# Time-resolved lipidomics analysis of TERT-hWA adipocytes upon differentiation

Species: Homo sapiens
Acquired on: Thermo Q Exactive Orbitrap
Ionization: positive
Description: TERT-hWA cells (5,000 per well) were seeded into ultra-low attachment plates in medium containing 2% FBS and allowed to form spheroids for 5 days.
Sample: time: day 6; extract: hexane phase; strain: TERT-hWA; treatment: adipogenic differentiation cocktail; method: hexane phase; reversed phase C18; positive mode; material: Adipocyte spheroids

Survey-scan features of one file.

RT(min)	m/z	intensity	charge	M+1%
28.24	322.8687	8.5e4	-	-
28.24	334.1864	7.0e4	-	-
28.24	500.2439	6.5e4	-	-
28.24	387.1361	4.5e4	-	-
28.29	253.2165	8.1e4	-	-
28.29	363.2313	6.1e4	-	-
28.29	252.0508	4.8e4	-	-
28.29	363.3111	4.7e4	-	-
28.33	255.1959	1.0e5	-	-
28.33	311.2205	5.3e4	-	-
28.33	281.2110	5.1e4	-	-
28.38	255.1595	2.1e5	-	-
28.38	332.9995	7.8e4	-	-
28.38	368.2649	5.6e4	-	-
28.38	266.8500	5.1e4	-	-
28.38	280.1757	4.8e4	-	-
28.42	313.2740	1.4e5	-	-
28.42	311.1846	5.4e4	-	-
28.42	309.1677	4.9e4	-	-
28.42	365.3463	4.2e4	-	-
28.46	265.2167	1.5e5	-	-
28.46	293.2098	7.3e4	-	-
28.46	615.4883	6.8e4	-	-
28.46	330.1702	6.0e4	-	-
28.46	330.2641	5.2e4	-	-
28.46	362.2161	4.6e4	-	-
28.46	307.1899	3.9e4	-	-
28.51	428.1995	1.2e5	-	-
28.51	326.2543	8.4e4	-	-
28.51	329.1577	8.2e4	-	-
28.51	295.1157	5.6e4	-	-
28.51	353.2301	5.1e4	-	-
28.51	355.2891	4.8e4	-	-
28.51	259.2055	4.1e4	-	-
28.55	289.2741	2.0e5	-	-
28.55	478.1790	8.5e4	-	-
28.55	262.1654	6.4e4	-	-
28.60	468.8728	5.1e4	-	-
28.64	253.1801	1.3e5	-	-
28.64	305.1724	5.0e4	-	-
28.64	303.9853	4.6e4	-	-
28.68	310.2005	5.4e4	-	-
28.73	252.1810	6.0e4	-	-
28.73	463.1317	5.4e4	-	-
28.77	483.4095	1.4e5	-	-
28.77	277.1419	8.3e4	-	-
28.77	276.2175	6.4e4	-	-
28.77	766.5820	5.3e4	-	-
28.77	290.1604	5.1e4	-	-
28.77	374.3271	4.8e4	-	-
28.82	328.3577	1.0e5	-	-
28.82	585.3768	4.7e4	-	-
28.86	336.5681	6.2e4	-	-
28.86	335.2562	5.1e4	-	-
28.90	267.2688	4.7e4	-	-
28.90	832.2428	4.5e4	-	-
28.90	526.8336	4.3e4	-	-
28.90	538.1454	4.3e4	-	-
28.95	371.1016	7.0e4	-	-
28.95	551.5149	5.4e4	-	-
28.95	356.3891	5.0e4	-	-
28.99	330.9003	1.8e5	-	-
28.99	252.0511	4.4e4	-	-
29.04	252.9976	1.2e5	-	-
29.04	437.3465	6.5e4	-	-
29.04	377.2690	5.4e4	-	-
29.04	592.8214	5.0e4	-	-
29.04	385.1834	4.5e4	-	-
29.04	279.1436	4.1e4	-	-
29.08	333.3002	8.9e4	-	-
29.08	315.1499	5.4e4	-	-
29.08	277.2160	4.9e4	-	-
29.08	290.9527	4.9e4	-	-
29.08	325.2926	4.8e4	-	-
29.08	273.1096	3.6e4	-	-
29.13	295.2122	6.7e4	-	-
29.13	483.8657	6.1e4	-	-
29.13	432.2815	5.1e4	-	-
29.13	551.8537	4.4e4	-	-
29.17	352.2341	6.3e4	-	-
29.21	291.2533	1.6e5	-	-
29.21	357.9194	7.5e4	-	-
29.21	462.1474	5.1e4	-	-
29.21	601.4723	5.0e4	-	-
29.21	309.1314	4.5e4	-	-
29.26	297.1314	6.3e4	-	-
29.30	399.2300	2.6e5	-	-
29.30	359.8594	8.2e4	-	-
29.30	361.8564	5.5e4	-	-
29.30	386.2825	5.4e4	-	-
29.34	251.0005	1.6e5	-	-
29.34	450.3585	1.1e5	-	-
29.34	311.2202	4.9e4	-	-
29.39	470.2465	7.6e4	-	-
29.39	773.2756	5.7e4	-	-
29.39	257.2115	4.9e4	-	-
29.39	379.2529	4.7e4	-	-
29.39	330.2642	4.3e4	-	-
29.43	439.3831	1.4e5	-	-
29.43	468.8727	5.7e4	-	-
29.43	387.1360	3.9e4	-	-
29.48	272.2588	6.5e4	-	-
29.48	548.3763	5.1e4	-	-
29.48	280.1757	5.0e4	-	-
29.52	305.1725	4.8e4	-	-
29.52	410.9403	4.1e4	-	-
29.56	284.2223	4.9e4	-	-
29.56	399.3476	4.5e4	-	-
29.61	276.8788	9.3e4	-	-
29.61	291.8718	8.0e4	-	-
29.61	429.8441	6.3e4	-	-
29.61	551.8533	4.5e4	-	-
29.61	702.5371	4.4e4	-	-
29.61	291.1569	4.3e4	-	-
29.65	400.2977	8.9e4	-	-
29.65	378.2130	5.9e4	-	-
29.70	434.7809	8.0e4	-	-
29.70	377.3268	6.9e4	-	-
29.70	316.2122	5.7e4	-	-
29.70	601.4721	5.1e4	-	-
29.70	416.3742	5.0e4	-	-
29.70	310.2005	4.2e4	-	-
29.74	287.9618	8.3e4	-	-
29.74	355.2815	4.9e4	-	-
29.74	832.2416	4.7e4	-	-
29.74	364.2336	4.6e4	-	-
29.74	368.4253	4.4e4	-	-
29.83	311.1471	9.1e4	-	-
29.83	319.2846	5.9e4	-	-
29.87	389.3465	6.6e4	-	-
29.87	320.2436	6.2e4	-	-
29.87	432.2814	4.8e4	-	-
29.92	585.3765	5.0e4	-	-
29.92	267.2687	4.8e4	-	-
29.92	309.1312	4.6e4	-	-
29.96	588.5532	4.5e4	-	-
29.96	257.1750	4.0e4	-	-
30.01	399.2502	9.8e4	-	-
30.01	524.8348	6.0e4	-	-
30.01	281.8429	5.5e4	-	-
30.01	317.1362	5.3e4	-	-
30.01	281.2109	4.9e4	-	-
30.05	385.1836	4.5e4	-	-
30.09	388.2549	7.0e4	-	-
30.09	483.8660	4.8e4	-	-
30.09	266.8500	4.7e4	-	-
30.14	592.8215	4.9e4	-	-
30.14	305.1725	4.3e4	-	-
30.18	303.9852	4.2e4	-	-
30.23	385.7758	6.0e4	-	-
30.27	400.8848	6.3e4	-	-
30.27	336.5681	4.8e4	-	-
30.27	493.4450	4.7e4	-	-
30.27	252.0509	3.9e4	-	-
30.31	325.1993	8.0e4	-	-
30.31	339.1419	6.6e4	-	-
30.31	289.1779	6.0e4	-	-
30.36	402.8250	9.0e4	-	-
30.36	469.3937	8.7e4	-	-
30.36	384.3472	4.3e4	-	-
30.40	344.2280	1.2e5	-	-
30.40	410.9403	5.6e4	-	-
30.40	419.3521	5.3e4	-	-
30.40	773.2757	4.9e4	-	-
30.40	345.8979	4.7e4	-	-
30.45	385.2354	8.3e4	-	-
30.45	332.3316	5.1e4	-	-
30.49	398.8881	1.7e5	-	-
30.49	327.1419	8.4e4	-	-
30.49	362.2272	5.3e4	-	-
30.49	601.4720	4.7e4	-	-
30.54	338.2692	1.2e5	-	-
30.54	293.1733	9.4e4	-	-
30.54	497.4251	7.8e4	-	-
30.54	304.3002	4.6e4	-	-
30.54	379.2532	4.6e4	-	-
30.54	305.1725	4.0e4	-	-
30.58	527.4357	1.2e5	-	-
30.58	352.3063	1.0e5	-	-
30.58	434.7809	6.1e4	-	-
30.58	304.1759	6.1e4	-	-
30.58	325.2925	5.3e4	-	-
30.58	701.2553	5.2e4	-	-
30.58	470.3334	4.7e4	-	-
30.58	429.3195	4.5e4	-	-
30.58	310.2010	4.4e4	-	-
30.58	291.1942	4.1e4	-	-
30.58	555.1780	4.0e4	-	-
30.58	267.2687	4.0e4	-	-
30.62	274.1886	6.3e4	-	-
30.62	309.1314	5.8e4	-	-
30.62	298.2460	5.2e4	-	-
30.62	362.7595	5.0e4	-	-
30.67	258.1705	5.5e4	-	-
30.67	295.1157	5.2e4	-	-
30.67	488.3955	4.5e4	-	-
30.71	268.1758	7.0e4	-	-
30.71	257.1750	4.5e4	-	-
30.71	362.2166	4.3e4	-	-
30.76	369.8883	1.7e5	-	-
30.76	299.1470	1.2e5	-	-
30.76	371.8851	5.9e4	-	-
30.76	568.3256	5.5e4	-	-
30.80	260.1861	1.6e5	-	-
30.80	400.8281	9.5e4	-	-
30.80	285.1690	5.0e4	-	-
30.80	585.4775	4.6e4	-	-
30.80	341.2672	4.4e4	-	-
30.84	441.7887	1.1e5	-	-
30.84	554.1769	9.0e4	-	-
30.84	666.6880	4.5e4	-	-
30.89	265.1802	1.1e5	-	-
30.89	313.1622	9.0e4	-	-
30.89	326.3421	4.9e4	-	-
30.89	322.8686	4.8e4	-	-
30.89	538.1455	4.8e4	-	-
30.93	702.5373	4.9e4	-	-
30.93	421.8888	4.8e4	-	-
30.98	288.2255	1.0e5	-	-
30.98	253.1418	9.3e4	-	-
30.98	445.6368	6.1e4	-	-
30.98	585.3764	5.9e4	-	-
30.98	761.2212	5.6e4	-	-
30.98	284.2223	5.1e4	-	-
31.02	439.8725	7.2e4	-	-
31.02	283.1157	5.9e4	-	-
31.02	272.2225	5.0e4	-	-
31.02	341.1946	4.1e4	-	-
31.07	736.5441	5.8e4	-	-
31.07	458.8445	5.5e4	-	-
31.07	414.1837	5.5e4	-	-
31.07	287.1473	5.2e4	-	-
31.07	377.2691	4.9e4	-	-
31.07	276.2619	4.8e4	-	-
31.11	391.1077	9.2e4	-	-
31.11	278.2694	5.9e4	-	-
31.11	463.1318	5.2e4	-	-
31.11	385.1840	4.3e4	-	-
31.15	556.4429	1.9e5	-	-
31.15	281.1653	1.1e5	-	-
31.15	283.1520	9.7e4	-	-
31.15	644.4954	8.4e4	-	-
31.15	341.1576	7.3e4	-	-
31.15	541.4512	6.5e4	-	-
31.15	464.2934	5.4e4	-	-
31.15	500.2436	4.4e4	-	-
31.20	365.9193	6.2e4	-	-
31.20	321.2057	6.2e4	-	-
31.20	468.8729	6.0e4	-	-
31.20	485.3598	5.5e4	-	-
31.20	303.9853	3.9e4	-	-
31.24	432.2815	5.9e4	-	-
31.24	363.2313	5.0e4	-	-
31.24	317.1943	5.0e4	-	-
31.29	314.1964	1.4e5	-	-
31.29	317.1362	4.8e4	-	-
31.33	425.2155	1.1e5	-	-
31.33	425.9070	7.0e4	-	-
31.33	369.1892	4.8e4	-	-
31.38	497.3981	7.6e4	-	-
31.38	265.1421	7.4e4	-	-
31.38	285.2984	6.5e4	-	-
31.38	498.4008	6.4e4	-	-
31.38	343.1733	4.5e4	-	-
31.42	322.1865	5.8e4	-	-
31.42	606.7880	5.7e4	-	-
31.42	257.1751	4.7e4	-	-
31.42	291.1943	4.0e4	-	-
31.46	685.4368	2.0e5	-	-
31.46	588.5532	6.1e4	-	-
31.46	368.2648	5.0e4	-	-
31.51	251.1270	1.0e5	-	-
31.51	616.8164	8.8e4	-	-
31.51	455.3140	8.4e4	-	-
31.51	311.1844	5.2e4	-	-
31.51	353.2667	4.3e4	-	-
31.55	269.2099	1.4e5	-	-
31.55	442.3029	1.0e5	-	-
31.55	385.1544	6.8e4	-	-
31.55	415.3170	5.3e4	-	-
31.55	416.3744	5.3e4	-	-
31.55	267.2688	5.2e4	-	-
31.55	369.2977	4.8e4	-	-
31.60	393.2981	2.5e5	-	-
31.60	308.9406	9.0e4	-	-
31.60	323.1471	6.7e4	-	-
31.60	454.2936	5.1e4	-	-
31.60	421.8889	5.0e4	-	-
31.60	773.2755	4.7e4	-	-
31.64	552.1978	9.4e4	-	-
31.64	513.4199	8.1e4	-	-
31.64	604.7907	6.2e4	-	-
31.64	385.1841	4.7e4	-	-
31.64	305.1724	3.9e4	-	-
31.69	466.8757	1.5e5	-	-
31.69	470.8127	8.0e4	-	-
31.69	304.3004	5.5e4	-	-
31.69	478.9274	5.5e4	-	-
31.69	272.2225	5.3e4	-	-
31.69	260.1496	5.2e4	-	-
31.69	349.2371	4.9e4	-	-
31.73	534.8635	1.2e5	-	-
31.73	301.9007	1.2e5	-	-
31.73	255.1207	6.8e4	-	-
31.73	585.4498	6.3e4	-	-
31.73	563.8222	6.2e4	-	-
31.73	308.2072	5.9e4	-	-
31.73	316.2121	5.4e4	-	-
31.73	751.5627	5.3e4	-	-
31.77	342.8692	2.3e5	-	-
31.77	560.5217	6.3e4	-	-
31.77	476.4191	5.3e4	-	-
31.77	701.2560	5.1e4	-	-
31.77	493.4454	4.2e4	-	-
31.82	641.8386	1.0e5	-	-
31.82	384.2082	1.0e5	-	-
31.82	267.1207	9.8e4	-	-
31.82	306.9436	9.8e4	-	-
31.82	290.1603	4.6e4	-	-
31.82	343.1734	4.4e4	-	-
31.86	567.3220	1.5e5	-	-
31.86	251.1628	1.0e5	-	-
31.86	311.2948	5.2e4	-	-
31.86	369.2979	4.9e4	-	-
31.86	279.1942	4.7e4	-	-
31.91	335.2561	6.3e4	-	-
31.91	252.0508	4.9e4	-	-
31.91	356.3891	4.7e4	-	-
31.95	478.8446	2.2e5	-	-
31.95	344.8662	1.5e5	-	-
31.95	682.8071	1.1e5	-	-
31.95	495.8347	7.9e4	-	-
31.95	309.1313	5.8e4	-	-
31.95	445.6368	5.6e4	-	-
31.95	702.5373	5.5e4	-	-
31.95	462.1472	5.3e4	-	-
31.99	546.8322	1.9e5	-	-
31.99	336.1291	1.8e5	-	-
31.99	313.3662	1.6e5	-	-
31.99	338.2324	7.7e4	-	-
31.99	429.2618	7.2e4	-	-
31.99	268.1993	6.0e4	-	-
31.99	277.1783	5.7e4	-	-
31.99	345.8980	5.2e4	-	-
31.99	497.8316	5.2e4	-	-
31.99	298.2459	5.2e4	-	-
31.99	385.2922	4.0e4	-	-
32.04	285.1313	9.8e4	-	-
32.04	283.2264	6.8e4	-	-
32.04	538.8007	6.1e4	-	-
32.04	341.0941	4.9e4	-	-
32.04	565.8188	4.2e4	-	-
32.08	469.3299	1.5e5	-	-
32.08	284.9936	1.3e5	-	-
32.08	481.2850	9.5e4	-	-
32.08	281.1364	5.5e4	-	-
32.08	464.2933	4.7e4	-	-
32.08	736.5434	4.7e4	-	-
32.13	738.8261	6.4e4	-	-
32.13	773.2757	5.3e4	-	-
32.17	430.2442	8.5e4	-	-
32.17	631.8098	6.1e4	-	-
32.17	289.1778	5.7e4	-	-
32.22	337.2354	8.4e4	-	-
32.22	684.8040	7.5e4	-	-
32.22	536.8037	7.4e4	-	-
32.22	309.1678	5.8e4	-	-
32.22	295.1157	5.0e4	-	-
32.22	257.1750	4.1e4	-	-
32.26	311.2563	9.0e4	-	-
32.26	283.1756	5.9e4	-	-
32.26	339.1420	5.8e4	-	-
32.26	520.4377	5.4e4	-	-
32.26	315.1499	5.2e4	-	-
32.26	272.2224	4.7e4	-	-
32.26	353.2301	4.5e4	-	-
32.26	316.2122	4.5e4	-	-
32.30	602.8508	9.0e4	-	-
32.30	325.1629	6.4e4	-	-
32.30	592.8216	4.9e4	-	-
32.35	348.9906	1.7e5	-	-
32.35	281.1734	1.4e5	-	-
32.35	269.1364	1.3e5	-	-
32.35	548.8291	1.2e5	-	-
32.35	335.1750	1.1e5	-	-
32.35	341.9301	7.7e4	-	-
32.35	414.1838	6.3e4	-	-
32.35	818.7815	6.0e4	-	-
32.35	538.1454	5.2e4	-	-
32.39	350.9875	1.7e5	-	-
32.39	555.4666	7.9e4	-	-
32.39	454.2935	5.9e4	-	-
32.39	777.8134	5.5e4	-	-
32.39	415.3170	5.2e4	-	-
32.39	485.3601	5.1e4	-	-
32.39	385.1845	4.9e4	-	-
32.39	463.1315	4.8e4	-	-
32.39	507.8601	4.6e4	-	-
32.39	326.3421	4.4e4	-	-
32.44	437.8759	1.9e5	-	-
